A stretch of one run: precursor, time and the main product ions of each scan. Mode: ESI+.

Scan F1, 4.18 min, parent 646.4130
{"mzs": [87.047, 89.063, 102.072, 120.086, 124.085, 129.106, 133.091, 144.083, 146.100, 155.105, 166.098, 168.087, 177.119, 199.134, 221.147, 250.172, 335.212, 534.332],
 "intensities": [14, 56, 27, 10, 36, 9, 100, 15, 10, 12, 10, 31, 52, 9, 12, 9, 20, 13]}

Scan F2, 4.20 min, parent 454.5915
{"mzs": [89.063, 129.105, 133.089, 144.080, 166.093, 177.116, 188.108, 210.119, 221.144, 233.073, 243.123, 277.106, 437.244, 452.923],
 "intensities": [100, 16, 82, 41, 16, 57, 13, 12, 24, 31, 14, 19, 12, 65]}

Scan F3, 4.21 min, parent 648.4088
{"mzs": [89.062, 120.083, 133.089, 144.105, 146.098, 167.123, 168.085, 169.088, 185.113, 250.164, 285.204, 335.205, 336.206, 410.254, 476.317, 534.321, 535.324, 648.414],
 "intensities": [8, 7, 13, 21, 5, 6, 100, 17, 8, 14, 7, 56, 8, 14, 6, 32, 9, 11]}

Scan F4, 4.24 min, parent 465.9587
{"mzs": [73.030, 80.056, 87.047, 89.061, 102.068, 124.081, 133.088, 144.078, 166.092, 177.114, 180.104, 250.162, 273.128, 299.145, 345.150, 346.151],
 "intensities": [3, 2, 3, 13, 4, 2, 17, 2, 4, 11, 4, 7, 3, 2, 100, 6]}

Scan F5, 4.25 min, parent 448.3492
{"mzs": [128.072, 140.107, 161.135, 255.216, 273.227, 428.323, 430.339, 431.342, 432.346],
 "intensities": [20, 3, 5, 3, 3, 6, 100, 34, 4]}

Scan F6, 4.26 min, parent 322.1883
{"mzs": [91.055, 117.070, 120.082, 129.071, 132.046, 139.051, 143.075, 144.082, 144.103, 156.082, 157.072, 167.076, 168.083, 169.089, 170.094, 195.096, 223.124],
 "intensities": [2, 2, 5, 5, 3, 2, 3, 3, 8, 21, 2, 7, 100, 33, 4, 4, 8]}

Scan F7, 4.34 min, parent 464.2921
{"mzs": [89.061, 91.055, 93.072, 103.055, 119.051, 119.087, 121.066, 122.069, 133.087, 134.093, 147.083, 165.093, 166.097, 177.114, 209.119, 221.141, 444.315, 447.266],
 "intensities": [16, 3, 15, 5, 4, 2, 100, 11, 23, 3, 12, 46, 7, 5, 9, 3, 3, 8]}

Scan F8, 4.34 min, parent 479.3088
{"mzs": [111.060, 113.071, 144.103, 167.120, 168.123, 195.115, 250.161, 271.151, 285.071, 286.078, 299.142, 329.158, 330.161, 331.168, 358.157, 359.166, 360.167, 479.303],
 "intensities": [2, 4, 5, 100, 10, 20, 5, 4, 4, 2, 6, 2, 9, 6, 24, 26, 7, 2]}

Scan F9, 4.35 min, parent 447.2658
{"mzs": [89.060, 93.073, 100.077, 121.066, 128.071, 133.088, 161.135, 165.094, 255.215, 273.223, 428.320, 429.323, 430.338, 431.341, 432.343],
 "intensities": [3, 2, 3, 19, 12, 3, 2, 3, 4, 2, 8, 3, 100, 29, 5]}

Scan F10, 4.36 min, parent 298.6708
{"mzs": [70.996, 91.055, 98.007, 105.071, 117.071, 120.082, 129.071, 138.039, 139.041, 140.054, 146.098, 155.029, 156.049, 169.082, 195.061, 250.162, 251.166, 268.173],
 "intensities": [6, 20, 26, 6, 23, 18, 9, 100, 10, 5, 5, 12, 7, 14, 13, 80, 15, 7]}

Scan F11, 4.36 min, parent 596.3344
{"mzs": [155.029, 169.082, 187.092, 213.072, 250.162, 251.165, 266.136, 268.173, 284.147, 285.149, 285.200, 286.203, 312.141, 375.213, 392.238, 410.250, 411.251, 596.334],
 "intensities": [58, 9, 45, 49, 48, 10, 9, 36, 100, 19, 58, 15, 28, 9, 9, 26, 7, 9]}

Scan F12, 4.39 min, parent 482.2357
{"mzs": [120.082, 250.162, 251.166, 271.147, 285.129, 292.174, 299.143, 309.199, 330.161, 331.168, 358.157, 359.164, 360.168, 382.353, 383.354, 400.364, 480.320, 482.237],
 "intensities": [34, 78, 16, 15, 8, 16, 27, 10, 24, 29, 91, 100, 17, 87, 21, 24, 45, 8]}

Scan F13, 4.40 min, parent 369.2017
{"mzs": [112.076, 117.070, 144.103, 145.104, 152.070, 167.073, 168.082, 169.087, 170.096, 184.073, 197.109, 271.935, 319.146],
 "intensities": [6, 3, 40, 5, 3, 5, 100, 18, 4, 3, 4, 3, 2]}

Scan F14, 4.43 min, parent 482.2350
{"mzs": [120.082, 250.162, 271.148, 299.143, 300.147, 330.161, 331.169, 332.174, 357.147, 358.157, 359.164, 360.168, 380.339, 381.342, 382.350, 399.350, 480.316, 482.234],
 "intensities": [9, 13, 13, 24, 7, 21, 24, 6, 6, 91, 100, 20, 6, 16, 13, 6, 5, 5]}

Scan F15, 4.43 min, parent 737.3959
{"mzs": [120.081, 129.102, 136.079, 168.082, 169.087, 169.136, 197.133, 296.202, 367.190, 368.193, 530.285, 531.279, 566.308, 567.304, 717.367, 719.379, 734.373, 737.394],
 "intensities": [6, 6, 8, 100, 13, 5, 12, 15, 33, 7, 17, 14, 16, 7, 9, 6, 6, 31]}

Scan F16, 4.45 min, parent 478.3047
{"mzs": [129.103, 271.148, 284.206, 299.141, 330.164, 331.167, 345.221, 358.155, 359.164, 360.163, 380.336, 381.340, 382.347, 383.353, 398.346, 399.354, 400.354, 478.303],
 "intensities": [6, 11, 5, 17, 18, 9, 9, 46, 42, 9, 100, 23, 24, 5, 28, 9, 4, 24]}

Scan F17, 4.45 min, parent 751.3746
{"mzs": [129.103, 136.077, 144.104, 167.072, 167.117, 168.083, 169.086, 184.076, 198.161, 225.127, 365.173, 367.237, 383.215, 550.314, 551.304, 564.282, 733.363, 734.362],
 "intensities": [5, 4, 6, 4, 5, 100, 10, 15, 4, 4, 7, 11, 5, 4, 4, 5, 30, 15]}

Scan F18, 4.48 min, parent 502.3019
{"mzs": [382.352, 383.355, 384.358, 502.302],
 "intensities": [100, 26, 4, 51]}

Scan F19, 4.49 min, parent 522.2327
{"mzs": [92.050, 107.050, 108.045, 129.071, 136.077, 145.066, 156.013, 157.016, 158.009, 202.161, 218.156, 224.094, 241.103, 245.167, 261.162, 277.157, 279.173, 349.216],
 "intensities": [6, 3, 16, 6, 4, 7, 100, 7, 4, 8, 9, 7, 8, 14, 17, 4, 5, 8]}

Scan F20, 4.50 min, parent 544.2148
{"mzs": [156.013, 197.004, 202.161, 241.102, 245.167, 250.163, 304.121, 311.181, 347.159, 387.196, 397.161, 414.187, 415.190, 416.183, 430.181, 431.188, 440.164, 544.215],
 "intensities": [28, 6, 4, 4, 8, 7, 5, 4, 4, 7, 4, 65, 14, 4, 15, 5, 11, 100]}

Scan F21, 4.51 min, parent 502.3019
{"mzs": [84.081, 120.081, 140.016, 156.013, 168.082, 208.099, 259.146, 260.150, 346.192, 347.201, 348.212, 382.296, 382.351, 383.355, 384.361, 416.165, 467.213, 502.301],
 "intensities": [4, 2, 3, 14, 2, 2, 3, 3, 3, 4, 9, 3, 100, 30, 6, 3, 3, 66]}

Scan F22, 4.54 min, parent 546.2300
{"mzs": [156.011, 158.009, 196.060, 197.004, 245.167, 276.125, 286.108, 288.148, 289.154, 329.151, 414.189, 415.191, 430.181, 431.185, 440.161, 516.150, 544.214, 546.230],
 "intensities": [8, 4, 4, 5, 4, 4, 4, 3, 4, 7, 22, 4, 19, 7, 3, 4, 100, 64]}

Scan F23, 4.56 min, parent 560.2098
{"mzs": [108.044, 156.013, 245.168, 318.098, 397.160, 413.124, 414.187, 415.189, 416.186, 440.167, 441.171, 456.132, 458.177, 459.179, 474.144, 516.153, 517.156, 560.209],
 "intensities": [2, 12, 6, 2, 5, 4, 97, 23, 7, 10, 4, 5, 9, 2, 4, 11, 4, 100]}

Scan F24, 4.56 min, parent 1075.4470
{"mzs": [156.013, 189.104, 202.162, 241.102, 245.167, 246.170, 261.162, 263.177, 365.211, 383.222, 392.206, 418.184, 419.187, 420.186, 520.216, 538.228, 539.230, 560.210],
 "intensities": [37, 3, 7, 16, 100, 17, 14, 6, 5, 3, 9, 79, 20, 6, 11, 23, 7, 6]}

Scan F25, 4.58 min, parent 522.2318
{"mzs": [92.050, 108.045, 136.077, 145.066, 147.081, 156.012, 157.015, 162.056, 162.093, 188.072, 218.156, 224.094, 241.102, 261.162, 277.156, 279.172, 367.227, 434.177],
 "intensities": [6, 16, 8, 17, 8, 100, 8, 5, 5, 7, 20, 13, 7, 16, 6, 12, 6, 8]}

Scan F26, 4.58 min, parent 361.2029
{"mzs": [112.076, 144.103, 145.106, 167.073, 168.082, 169.086, 170.096],
 "intensities": [5, 41, 3, 8, 100, 16, 2]}

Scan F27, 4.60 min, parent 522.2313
{"mzs": [92.050, 108.045, 136.077, 145.066, 147.081, 156.012, 157.015, 162.056, 162.092, 188.072, 218.156, 224.093, 241.102, 261.162, 277.156, 279.173, 367.226, 434.176],
 "intensities": [7, 18, 9, 19, 8, 100, 7, 5, 5, 7, 18, 11, 6, 13, 5, 9, 5, 6]}

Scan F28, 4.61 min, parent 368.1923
{"mzs": [104.034, 120.081, 128.071, 129.072, 130.087, 144.103, 156.081, 167.074, 168.082, 169.088, 170.096, 174.078],
 "intensities": [5, 5, 7, 3, 4, 12, 3, 4, 100, 24, 3, 8]}

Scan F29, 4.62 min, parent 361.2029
{"mzs": [98.061, 130.087, 131.090, 144.103, 146.097, 160.098, 167.074, 168.082, 169.087, 184.077],
 "intensities": [4, 29, 2, 16, 2, 2, 7, 100, 17, 9]}

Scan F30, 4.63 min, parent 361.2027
{"mzs": [98.060, 130.087, 144.103, 146.097, 160.098, 167.074, 168.082, 169.086, 170.094, 184.077],
 "intensities": [4, 28, 13, 2, 2, 7, 100, 18, 2, 5]}

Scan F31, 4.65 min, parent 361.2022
{"mzs": [98.060, 130.087, 144.103, 167.074, 168.082, 169.087, 170.094, 184.077],
 "intensities": [4, 27, 10, 6, 100, 17, 2, 2]}

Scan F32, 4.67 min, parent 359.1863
{"mzs": [98.060, 112.076, 129.070, 130.087, 144.102, 167.073, 168.082, 169.087, 184.077],
 "intensities": [4, 2, 2, 19, 20, 7, 100, 15, 7]}

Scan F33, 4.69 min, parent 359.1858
{"mzs": [76.040, 98.060, 112.077, 129.069, 130.066, 130.087, 144.103, 167.075, 168.082, 169.085, 184.076, 185.081, 212.110, 243.095, 343.122],
 "intensities": [2, 5, 3, 3, 2, 8, 28, 11, 100, 15, 22, 8, 3, 3, 2]}

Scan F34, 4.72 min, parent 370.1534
{"mzs": [98.006, 99.009, 100.001, 105.071, 117.070, 120.081, 126.036, 154.033, 155.037, 155.087, 168.083, 172.043, 197.041, 215.049, 250.160, 251.164, 268.169, 285.197],
 "intensities": [100, 8, 11, 5, 18, 14, 7, 65, 8, 5, 7, 9, 16, 16, 76, 22, 24, 8]}

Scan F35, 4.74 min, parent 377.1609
{"mzs": [70.995, 98.006, 99.007, 107.049, 117.070, 120.080, 138.037, 155.027, 156.048, 169.080, 187.091, 195.062, 213.070, 266.154, 267.158, 284.147, 285.168, 363.154],
 "intensities": [5, 100, 6, 13, 4, 5, 21, 52, 20, 11, 13, 6, 15, 28, 6, 16, 5, 5]}

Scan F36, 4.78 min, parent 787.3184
{"mzs": [157.133, 167.119, 195.112, 237.091, 250.161, 254.188, 268.170, 282.183, 311.178, 334.145, 347.159, 362.139, 365.171, 382.197, 426.186, 427.189, 428.182, 620.288],
 "intensities": [17, 48, 16, 27, 16, 12, 9, 17, 9, 12, 8, 7, 11, 17, 100, 32, 7, 7]}

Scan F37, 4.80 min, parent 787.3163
{"mzs": [98.006, 120.082, 157.134, 167.117, 195.114, 237.092, 250.162, 254.189, 268.167, 282.181, 334.145, 347.157, 365.171, 382.199, 426.186, 427.191, 428.191, 620.289],
 "intensities": [14, 8, 15, 36, 14, 23, 10, 11, 7, 16, 10, 7, 17, 11, 100, 18, 8, 12]}

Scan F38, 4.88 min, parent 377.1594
{"mzs": [98.006, 99.008, 117.070, 120.081, 129.068, 154.032, 155.028, 156.030, 172.043, 173.046, 185.072, 203.085, 229.064, 250.159, 251.162, 268.169, 285.196, 300.138],
 "intensities": [100, 5, 7, 5, 5, 19, 47, 4, 31, 4, 4, 23, 28, 37, 10, 11, 6, 13]}

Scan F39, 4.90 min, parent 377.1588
{"mzs": [91.055, 98.006, 99.008, 100.001, 117.069, 120.081, 126.037, 154.032, 155.027, 156.029, 172.042, 185.073, 203.084, 229.065, 250.159, 251.162, 268.170, 300.138],
 "intensities": [5, 100, 6, 5, 7, 5, 4, 12, 37, 4, 31, 4, 17, 24, 31, 7, 9, 14]}

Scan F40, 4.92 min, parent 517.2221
{"mzs": [108.045, 120.080, 124.038, 129.069, 134.097, 142.938, 144.934, 146.096, 172.006, 202.160, 208.097, 245.165, 257.094, 261.159, 263.175, 351.228, 419.254, 517.220],
 "intensities": [7, 9, 12, 6, 5, 97, 7, 10, 36, 22, 20, 14, 6, 11, 100, 33, 8, 22]}

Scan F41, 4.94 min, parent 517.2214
{"mzs": [86.096, 108.043, 120.080, 124.039, 129.069, 134.095, 142.938, 146.096, 164.070, 172.005, 202.158, 208.096, 220.169, 237.195, 245.164, 261.160, 263.175, 351.228],
 "intensities": [6, 11, 10, 15, 12, 6, 18, 11, 5, 56, 22, 18, 5, 5, 13, 12, 100, 46]}

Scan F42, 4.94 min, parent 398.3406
{"mzs": [98.095, 398.343],
 "intensities": [1, 100]}

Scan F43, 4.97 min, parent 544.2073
{"mzs": [129.069, 133.038, 133.084, 146.095, 149.034, 168.082, 172.077, 189.102, 197.001, 202.156, 245.164, 246.172, 250.177, 282.091, 430.176, 431.184, 449.219, 544.207],
 "intensities": [15, 16, 8, 9, 27, 6, 9, 15, 73, 9, 18, 6, 6, 18, 13, 5, 6, 100]}

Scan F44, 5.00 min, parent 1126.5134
{"mzs": [273.164, 383.218, 464.220, 465.224, 589.300, 590.299, 680.341, 744.310, 878.367, 879.371, 880.364, 980.498, 981.491, 1001.431, 1002.437, 1003.448, 1004.450, 1126.515],
 "intensities": [3, 2, 6, 3, 14, 4, 3, 3, 15, 9, 4, 3, 2, 8, 5, 3, 2, 100]}

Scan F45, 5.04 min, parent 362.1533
{"mzs": [91.054, 98.005, 99.009, 100.000, 117.070, 120.081, 131.083, 138.037, 140.033, 168.081, 181.043, 182.046, 199.054, 250.159, 251.162, 268.169, 269.173, 285.196],
 "intensities": [7, 100, 9, 6, 18, 13, 6, 68, 5, 8, 30, 5, 14, 82, 16, 22, 6, 5]}

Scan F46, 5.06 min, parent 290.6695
{"mzs": [70.995, 91.054, 105.069, 117.070, 120.080, 129.070, 140.052, 141.055, 142.048, 146.096, 159.104, 171.095, 197.074, 250.159, 251.162, 268.168],
 "intensities": [4, 13, 5, 14, 12, 7, 100, 8, 4, 2, 2, 8, 12, 47, 9, 4]}

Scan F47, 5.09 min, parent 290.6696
{"mzs": [70.995, 91.054, 105.069, 117.070, 120.080, 129.070, 140.053, 141.055, 142.048, 146.096, 171.095, 197.074, 250.159, 251.162, 268.169],
 "intensities": [5, 14, 5, 14, 11, 7, 100, 9, 4, 3, 8, 11, 43, 9, 4]}

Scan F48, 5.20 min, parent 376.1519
{"mzs": [91.052, 98.005, 117.071, 118.073, 120.082, 126.037, 127.041, 129.071, 140.052, 157.078, 170.027, 171.030, 183.059, 201.070, 227.048, 250.158, 251.163, 268.170],
 "intensities": [6, 54, 6, 5, 5, 35, 6, 6, 5, 6, 100, 10, 20, 18, 21, 21, 6, 8]}

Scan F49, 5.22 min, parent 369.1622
{"mzs": [91.053, 98.006, 99.010, 100.001, 117.069, 120.080, 126.037, 132.012, 138.037, 156.048, 157.051, 158.044, 187.090, 213.070, 250.159, 251.163, 268.170, 284.143],
 "intensities": [3, 45, 4, 3, 6, 3, 5, 3, 4, 100, 7, 3, 12, 30, 17, 4, 3, 5]}

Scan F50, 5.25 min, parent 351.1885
{"mzs": [110.060, 129.070, 130.065, 130.086, 144.102, 156.080, 167.073, 168.081, 169.087, 170.092, 195.092, 212.106, 223.125, 287.140, 328.181, 331.164],
 "intensities": [6, 4, 3, 2, 16, 8, 7, 100, 32, 7, 3, 5, 2, 3, 2, 3]}

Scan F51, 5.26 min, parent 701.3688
{"mzs": [167.073, 168.081, 169.084, 333.180, 335.196, 530.278, 669.345, 701.367],
 "intensities": [3, 100, 15, 4, 4, 4, 2, 23]}

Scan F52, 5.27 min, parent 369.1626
{"mzs": [91.054, 98.006, 99.008, 100.002, 117.070, 120.081, 138.037, 140.053, 155.028, 156.048, 169.080, 187.090, 195.059, 213.070, 250.160, 251.163, 268.170, 284.143],
 "intensities": [4, 100, 6, 4, 8, 6, 19, 5, 55, 16, 11, 15, 6, 15, 31, 6, 8, 10]}

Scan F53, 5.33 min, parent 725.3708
{"mzs": [102.056, 120.081, 140.052, 171.095, 172.097, 197.075, 198.079, 250.160, 268.149, 269.152, 270.144, 285.198, 296.143, 297.145, 311.177, 430.234, 431.239, 432.246],
 "intensities": [6, 4, 31, 63, 7, 67, 6, 10, 100, 16, 6, 3, 51, 10, 18, 63, 21, 3]}

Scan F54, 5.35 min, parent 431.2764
{"mzs": [135.117, 395.265, 413.269, 414.272, 431.279],
 "intensities": [5, 5, 64, 25, 100]}

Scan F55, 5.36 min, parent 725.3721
{"mzs": [102.054, 120.082, 140.053, 171.096, 172.096, 197.075, 198.080, 250.160, 266.135, 268.149, 269.152, 270.142, 296.144, 297.149, 311.178, 416.199, 430.235, 431.238],
 "intensities": [6, 5, 25, 52, 5, 65, 7, 10, 5, 100, 10, 6, 33, 9, 13, 11, 60, 16]}

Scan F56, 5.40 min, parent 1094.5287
{"mzs": [191.090, 273.160, 433.206, 464.221, 465.227, 466.236, 556.269, 589.305, 590.309, 591.315, 726.313, 846.382, 847.381, 848.378, 969.449, 970.459, 971.454, 1094.532],
 "intensities": [4, 6, 4, 22, 29, 8, 6, 64, 24, 6, 5, 54, 34, 10, 25, 28, 12, 100]}

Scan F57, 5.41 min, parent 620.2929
{"mzs": [98.006, 167.119, 168.122, 195.114, 196.117, 264.118, 292.113, 331.956, 351.963, 393.974, 413.980, 415.977, 455.990, 475.999, 477.992, 540.009, 541.014, 558.020],
 "intensities": [3, 100, 11, 34, 4, 19, 3, 5, 3, 7, 5, 4, 7, 7, 12, 33, 5, 11]}

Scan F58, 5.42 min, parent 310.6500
{"mzs": [91.053, 98.006, 99.004, 105.071, 112.064, 113.072, 120.081, 121.028, 125.071, 167.119, 168.120, 197.047, 250.158],
 "intensities": [4, 29, 3, 3, 6, 13, 3, 3, 6, 100, 11, 3, 7]}

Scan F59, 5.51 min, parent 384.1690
{"mzs": [98.006, 129.103, 137.060, 140.054, 141.057, 142.049, 143.052, 149.063, 171.097, 172.098, 197.075, 198.077, 234.058, 268.148, 296.165, 297.166, 314.178, 315.174],
 "intensities": [48, 3, 14, 100, 11, 6, 3, 3, 20, 3, 33, 8, 8, 8, 12, 5, 5, 3]}

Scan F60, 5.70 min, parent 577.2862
{"mzs": [142.939, 311.128, 312.130, 313.127, 329.137],
 "intensities": [24, 100, 14, 6, 2]}

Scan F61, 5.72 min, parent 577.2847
{"mzs": [142.939, 311.128, 312.131, 313.128],
 "intensities": [20, 100, 14, 6]}

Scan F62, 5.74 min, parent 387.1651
{"mzs": [136.922, 138.920, 145.101, 147.116, 154.933, 156.930, 172.945, 225.157, 243.164, 272.838, 305.112, 306.115, 323.120, 325.254, 341.132, 359.146],
 "intensities": [100, 4, 2, 3, 41, 3, 13, 4, 4, 2, 25, 3, 17, 3, 15, 2]}

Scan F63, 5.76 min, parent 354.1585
{"mzs": [70.996, 91.054, 98.006, 117.070, 120.080, 126.038, 127.041, 128.034, 129.071, 146.097, 157.080, 183.060, 250.160, 251.167, 254.135, 268.171, 311.129, 347.161],
 "intensities": [4, 5, 56, 10, 4, 100, 6, 3, 4, 4, 17, 31, 21, 3, 5, 4, 5, 3]}

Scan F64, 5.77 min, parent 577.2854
{"mzs": [142.939, 147.081, 259.207, 311.128, 312.133, 313.128, 329.139],
 "intensities": [27, 3, 3, 100, 13, 5, 2]}

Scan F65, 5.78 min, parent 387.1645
{"mzs": [136.922, 138.917, 154.932, 172.944, 190.954, 192.878, 225.157, 243.166, 272.836, 290.845, 305.112, 306.114, 307.106, 323.120, 341.133],
 "intensities": [100, 8, 42, 10, 3, 3, 3, 3, 3, 2, 25, 3, 2, 14, 20]}

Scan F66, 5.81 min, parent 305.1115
{"mzs": [136.922, 138.916, 154.933, 156.930, 172.944, 225.153, 303.314],
 "intensities": [100, 3, 38, 4, 11, 6, 4]}

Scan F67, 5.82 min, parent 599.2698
{"mzs": [142.939, 144.936, 181.970, 245.166, 245.990, 311.129, 312.134, 313.126, 599.265],
 "intensities": [21, 2, 2, 3, 3, 100, 23, 14, 7]}

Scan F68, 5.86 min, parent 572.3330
{"mzs": [89.062, 120.957, 142.940, 289.148, 290.151, 291.146, 311.130, 312.135, 323.122, 329.138, 437.237, 493.317, 494.321, 522.312, 522.817, 523.329],
 "intensities": [3, 33, 38, 49, 12, 5, 100, 6, 3, 3, 3, 6, 3, 37, 23, 6]}

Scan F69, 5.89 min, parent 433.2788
{"mzs": [109.103, 136.923, 147.118, 149.135, 154.935, 235.173, 247.171, 261.185, 305.114, 323.124, 341.135, 357.282, 358.287, 395.230, 396.233, 413.241, 414.247, 431.251],
 "intensities": [9, 21, 8, 10, 11, 6, 7, 11, 11, 12, 7, 78, 23, 38, 13, 65, 17, 100]}

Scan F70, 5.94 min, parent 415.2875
{"mzs": [109.103, 119.087, 121.103, 147.118, 149.134, 159.118, 161.133, 173.134, 215.180, 221.157, 247.173, 337.255, 355.270, 357.284, 358.287, 359.292, 413.271, 415.288],
 "intensities": [4, 4, 7, 7, 5, 7, 5, 3, 4, 4, 4, 4, 8, 16, 4, 5, 88, 100]}

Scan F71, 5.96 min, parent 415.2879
{"mzs": [81.070, 107.088, 121.103, 123.117, 145.100, 159.120, 161.135, 167.109, 195.137, 201.162, 204.912, 215.182, 221.154, 355.268, 357.284, 358.284, 413.272, 415.287],
 "intensities": [4, 5, 4, 4, 4, 5, 7, 4, 4, 4, 5, 11, 6, 6, 17, 4, 62, 100]}

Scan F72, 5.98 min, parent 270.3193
{"mzs": [85.101, 102.131, 114.128, 121.067, 184.206, 186.224, 187.228, 270.319],
 "intensities": [1, 3, 1, 1, 2, 33, 3, 100]}

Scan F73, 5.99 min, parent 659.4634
{"mzs": [142.940, 149.135, 161.133, 163.152, 167.109, 175.151, 181.123, 195.139, 201.164, 207.140, 215.184, 243.209, 311.131, 321.263, 339.276, 355.267, 357.283, 358.288],
 "intensities": [4, 4, 5, 4, 4, 4, 4, 7, 5, 4, 5, 4, 15, 5, 5, 10, 100, 25]}

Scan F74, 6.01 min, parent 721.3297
{"mzs": [98.007, 140.054, 171.097, 172.100, 197.077, 198.080, 199.073, 250.163, 268.151, 269.154, 270.149, 296.146, 297.149, 347.163, 365.173, 426.190, 427.193, 507.249],
 "intensities": [3, 28, 50, 5, 68, 7, 3, 5, 100, 17, 5, 40, 7, 3, 3, 13, 4, 2]}

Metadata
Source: Homo sapiens
Mass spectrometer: maXis
Preparation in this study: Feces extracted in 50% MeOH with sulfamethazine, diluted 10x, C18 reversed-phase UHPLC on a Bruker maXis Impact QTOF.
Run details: treatment: with buffer; method: C18 RP-UHPLC, Bruker maXis Impact; extract: 50% methanol; material: feces; clinical group: HIV infection with opioid and methamphetamine addiction
Project: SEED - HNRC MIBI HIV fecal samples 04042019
